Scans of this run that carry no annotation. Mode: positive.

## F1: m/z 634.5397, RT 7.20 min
119.082 70
135.123 42
140.146 43
184.080 80
233.206 42
247.236 97
265.248 54
282.262 47
303.229 47
304.260 356
305.260 130
351.204 46
353.193 63
353.266 999
354.244 112
354.271 235
355.286 44
379.275 60

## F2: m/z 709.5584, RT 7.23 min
184.074 120
185.073 22
351.229 25
353.265 502
354.268 130
379.281 999
380.284 245
381.287 34

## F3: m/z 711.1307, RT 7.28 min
184.077 108
264.250 43
303.049 39
351.253 37
353.267 245
354.230 48
354.271 106
356.271 28
367.279 42
375.223 107
376.228 68
377.235 27
379.176 29
379.277 840
380.285 187
381.171 26
381.288 50
711.128 999

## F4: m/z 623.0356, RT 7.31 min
287.947 70
289.937 73
290.916 60
331.952 158
351.959 75
393.970 202
413.972 123
415.971 116
455.987 183
457.985 85
475.988 154
477.982 368
539.919 99
540.004 999
540.994 111
558.018 330
559.020 84
623.031 824

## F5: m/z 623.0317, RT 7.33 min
287.947 55
289.944 96
291.935 60
309.941 79
331.953 169
351.957 66
373.961 71
393.970 221
413.971 149
415.979 149
416.952 55
455.986 188
475.996 181
477.987 336
540.005 999
541.013 94
558.014 268
623.030 838

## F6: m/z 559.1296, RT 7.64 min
223.062 27
224.067 9
225.049 16
226.043 12
227.040 14
228.038 6
286.007 7
287.004 13
299.064 14
300.065 10
301.060 26
302.060 9
303.028 6
355.064 6
356.078 8
357.067 18
358.063 14
559.130 999

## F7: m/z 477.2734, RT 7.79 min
135.005 61
361.145 70
375.168 104
384.178 117
387.174 62
389.190 59
399.207 305
400.212 113
401.173 147
404.211 98
415.196 131
416.209 57
417.151 69
430.218 185
445.249 999
446.246 318
447.233 57
447.253 60

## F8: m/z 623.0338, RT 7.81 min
289.946 87
290.936 69
309.949 87
329.950 69
331.950 122
351.954 125
391.981 78
393.974 239
413.969 140
415.978 259
455.990 212
475.997 268
477.990 308
540.005 999
541.011 153
558.019 395
559.027 73
623.032 847

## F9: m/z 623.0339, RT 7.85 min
212.918 73
289.947 71
290.928 74
291.933 144
331.948 214
333.952 79
351.957 98
393.968 392
413.977 168
415.975 167
455.923 85
455.977 237
475.993 250
477.993 392
540.008 999
541.013 106
558.014 481
623.030 957

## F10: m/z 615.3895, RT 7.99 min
130.040 33
158.969 33
163.000 35
184.078 42
199.024 600
200.030 71
217.017 37
329.241 999
330.244 236
331.251 40
440.361 41
467.343 33
594.393 38
615.385 167

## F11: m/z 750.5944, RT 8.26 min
146.982 36
171.008 28
184.036 57
184.075 535
185.075 42
189.017 40
226.954 63
301.145 131
302.140 39
314.281 28
360.328 51
369.358 53
386.265 31
413.265 999
414.271 244
415.266 71
694.504 37
695.510 34

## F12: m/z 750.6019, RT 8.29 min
109.105 59
135.008 65
146.974 45
146.984 61
184.074 999
185.072 104
217.185 42
226.956 65
244.977 63
301.142 43
336.912 45
413.269 375
414.211 59
414.262 132
514.458 54
570.516 67
694.495 56
747.583 52

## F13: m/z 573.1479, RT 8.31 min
108.038 620
158.960 620
184.084 999
238.084 805
346.785 620
371.255 768
420.900 675
435.325 786
544.127 749
570.582 832
571.248 703

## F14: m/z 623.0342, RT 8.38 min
216.920 96
245.941 108
274.938 113
287.947 139
289.942 130
331.954 141
351.959 129
352.941 120
393.972 252
413.979 179
415.976 225
455.991 320
475.994 303
477.991 780
540.004 999
540.995 129
558.026 387
623.035 941

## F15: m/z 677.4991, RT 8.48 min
124.998 52
150.920 24
158.970 31
184.020 37
184.072 999
185.073 49
200.909 35
200.951 444
226.939 26
270.968 25
270.989 29
282.276 30
336.924 171
544.247 35
560.250 25
674.459 24
675.490 30
677.493 434

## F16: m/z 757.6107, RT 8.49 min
146.981 30
184.074 999
185.077 47
371.253 389
372.258 76
389.268 89
390.265 31
739.601 86
740.596 70
741.609 24
755.594 20
757.610 308

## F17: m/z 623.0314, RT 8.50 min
274.932 111
289.945 125
331.948 161
351.955 112
373.975 90
393.970 278
411.994 86
413.977 139
415.974 197
455.985 132
475.937 85
475.992 200
477.988 551
494.015 91
540.003 999
541.008 130
558.012 418
623.030 938

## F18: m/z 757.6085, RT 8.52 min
146.980 31
184.074 999
185.075 54
226.952 23
371.253 335
372.259 87
389.266 97
390.269 22
739.594 134
740.609 58
757.609 296

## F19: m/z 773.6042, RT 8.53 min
184.009 25
184.074 999
185.075 117
186.079 23
200.954 26
226.950 66
285.035 31
387.247 33
389.267 30
405.261 59
467.106 57
541.122 31
707.147 40
707.188 38
708.167 25
773.611 126

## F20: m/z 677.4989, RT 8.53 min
109.100 26
158.970 72
184.035 110
184.075 999
185.062 31
200.952 614
201.957 30
226.946 29
227.908 29
268.933 57
336.927 86
544.254 35
677.496 406

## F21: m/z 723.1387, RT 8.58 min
147.122 73
158.954 79
163.150 104
184.072 999
185.079 184
186.069 68
200.953 79
226.948 188
244.982 74
245.985 59
299.261 57
354.048 67
354.097 393
355.085 124
542.480 100
666.484 109
720.171 81
721.514 223

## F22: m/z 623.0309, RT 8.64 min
167.995 80
200.959 149
216.917 128
226.940 86
289.944 139
331.950 145
393.975 377
394.953 78
413.979 272
414.962 79
455.984 179
475.950 92
475.979 211
477.978 394
540.005 999
541.007 137
558.011 221
623.036 801

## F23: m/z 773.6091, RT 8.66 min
124.999 23
149.128 23
158.967 23
184.008 24
184.073 999
185.078 75
226.950 112
369.240 28
371.267 30
387.253 111
388.257 40
389.260 35
403.242 43
405.262 203
406.258 67
407.271 25
771.572 27
773.606 226

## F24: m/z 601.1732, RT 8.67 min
147.107 36
158.966 62
176.054 47
200.951 212
202.954 32
226.935 30
232.906 30
299.070 27
300.058 41
301.276 30
328.903 30
340.373 32
463.379 33
464.387 32
557.801 49
570.534 74
598.573 30
601.176 999

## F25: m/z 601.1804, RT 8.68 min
158.967 64
165.090 83
190.924 103
200.952 533
226.059 49
226.953 126
284.269 47
301.053 67
347.969 50
463.389 57
544.272 90
570.536 161
571.431 50
601.179 999

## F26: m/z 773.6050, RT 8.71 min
147.117 30
158.963 47
184.074 999
185.075 62
186.083 31
200.954 47
226.953 88
336.925 29
369.239 47
369.354 89
387.246 105
388.259 52
403.267 31
405.192 38
405.264 248
406.262 51
771.605 39
773.604 333

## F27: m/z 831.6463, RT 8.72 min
146.980 306
158.967 93
184.075 999
200.953 188
216.926 145
226.950 303
286.961 94
352.913 86
420.887 112
445.294 237
463.304 150
649.470 123
649.511 101
652.605 126
774.527 118
776.571 83
829.582 91
831.646 604

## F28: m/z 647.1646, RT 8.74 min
140.072 21
147.036 20
161.142 19
174.950 25
209.116 20
226.955 28
237.071 27
238.079 55
252.874 33
280.308 21
286.024 19
301.020 21
355.075 22
378.904 23
426.835 20
645.424 21
645.472 24
647.168 999

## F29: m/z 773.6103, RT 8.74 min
147.117 37
184.074 999
185.079 45
200.950 53
209.115 41
226.951 100
232.910 42
369.240 96
369.349 58
387.247 205
389.260 40
405.261 335
406.253 39
755.596 47
756.594 43
757.597 37
771.576 33
773.605 442

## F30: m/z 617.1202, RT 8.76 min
100.100 67
135.003 58
184.895 74
206.903 68
216.912 98
219.215 59
274.101 64
300.047 90
300.797 62
309.327 103
320.221 55
320.854 61
336.889 57
430.306 57
540.047 58
546.247 59
614.590 84
617.113 999

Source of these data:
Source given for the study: animalia
Instrument: maXis
Preparation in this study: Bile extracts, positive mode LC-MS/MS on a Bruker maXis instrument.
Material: bile
Method: positive mode LC-MS/MS, maXis
Project: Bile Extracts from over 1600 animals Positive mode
